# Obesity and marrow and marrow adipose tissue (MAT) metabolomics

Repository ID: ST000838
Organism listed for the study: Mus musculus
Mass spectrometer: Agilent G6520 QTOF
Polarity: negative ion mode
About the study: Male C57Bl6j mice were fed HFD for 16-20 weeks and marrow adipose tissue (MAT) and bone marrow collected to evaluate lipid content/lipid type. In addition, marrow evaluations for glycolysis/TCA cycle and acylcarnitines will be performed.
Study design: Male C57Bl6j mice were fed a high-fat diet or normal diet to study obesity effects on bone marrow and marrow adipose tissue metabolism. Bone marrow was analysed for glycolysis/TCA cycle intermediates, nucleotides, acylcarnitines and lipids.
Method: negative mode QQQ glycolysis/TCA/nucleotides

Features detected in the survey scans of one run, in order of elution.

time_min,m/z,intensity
1.72,506.269,1.2e3
1.72,512.251,1.2e3
1.72,740.371,1.2e3
1.72,885.430,1.1e3
1.72,566.283,1.1e3
1.72,869.413,1.1e3
1.72,524.246,1.0e3
1.72,662.342,1.0e3
1.72,915.447,9.7e2
1.72,696.337,9.7e2
1.72,259.923,9.4e2
1.72,676.337,9.3e2
1.72,816.397,9.1e2
1.72,155.867,7.8e2
1.73,477.250,2.1e3
1.73,813.401,2.1e3
1.73,465.215,2.0e3
1.73,797.384,1.8e3
1.73,407.282,1.8e3
1.73,498.228,1.7e3
1.73,451.204,1.7e3
1.73,642.305,1.7e3
1.73,535.262,1.6e3
1.73,373.186,1.5e3
1.73,484.227,1.5e3
1.73,626.306,1.5e3
1.73,468.237,1.5e3
1.73,688.332,1.4e3
1.73,919.445,1.4e3
1.73,756.372,1.4e3
1.73,418.229,1.3e3
1.73,654.313,1.3e3
1.73,554.270,1.2e3
1.73,873.427,1.1e3
1.73,804.388,1.1e3
1.73,899.443,1.1e3
1.73,538.255,1.0e3
1.73,582.298,1.0e3
1.73,440.183,9.0e2
1.73,141.019,8.7e2
1.73,724.354,8.6e2
1.73,925.453,7.9e2
1.73,260.920,7.7e2
1.75,474.248,1.6e3
1.75,458.217,1.3e3
1.75,813.389,1.2e3
1.75,309.106,1.0e3
1.75,706.357,8.4e2
1.76,395.156,1.9e3
1.81,825.397,9.8e2
1.81,933.447,9.3e2
1.83,674.325,2.0e3
1.83,446.236,1.9e3
1.83,777.372,1.9e3
1.83,570.273,1.6e3
1.83,887.428,1.5e3
1.83,630.289,1.5e3
1.83,790.376,1.4e3
1.83,839.396,1.4e3
1.83,638.323,1.3e3
1.83,905.437,1.2e3
1.83,774.378,1.1e3
1.83,846.408,8.8e2
1.83,907.439,7.8e2
1.85,819.386,2.1e3
1.85,486.240,1.9e3
1.85,737.358,1.8e3
1.85,843.412,1.7e3
1.85,642.309,1.6e3
1.85,849.403,1.5e3
1.85,835.399,1.4e3
1.85,748.357,1.3e3
1.85,855.418,1.3e3
1.85,875.425,1.2e3
1.85,873.419,1.2e3
1.85,680.364,1.2e3
1.85,853.418,1.1e3
1.85,694.331,1.1e3
1.85,496.232,1.0e3
1.85,510.248,1.0e3
1.85,869.436,9.4e2
1.86,751.358,2.1e3
1.86,821.384,2.0e3
1.86,737.370,2.0e3
1.86,815.394,2.0e3
1.86,861.420,2.0e3
1.86,801.385,2.0e3
1.86,739.365,1.9e3
1.86,416.264,1.8e3
1.86,831.399,1.8e3
1.86,385.176,1.7e3
1.86,827.413,1.7e3
1.86,793.384,1.6e3
1.86,837.396,1.6e3
1.86,540.249,1.5e3
1.86,779.378,1.5e3
1.86,582.287,1.5e3
1.86,879.415,1.5e3
1.86,664.348,1.4e3
1.86,734.349,1.4e3
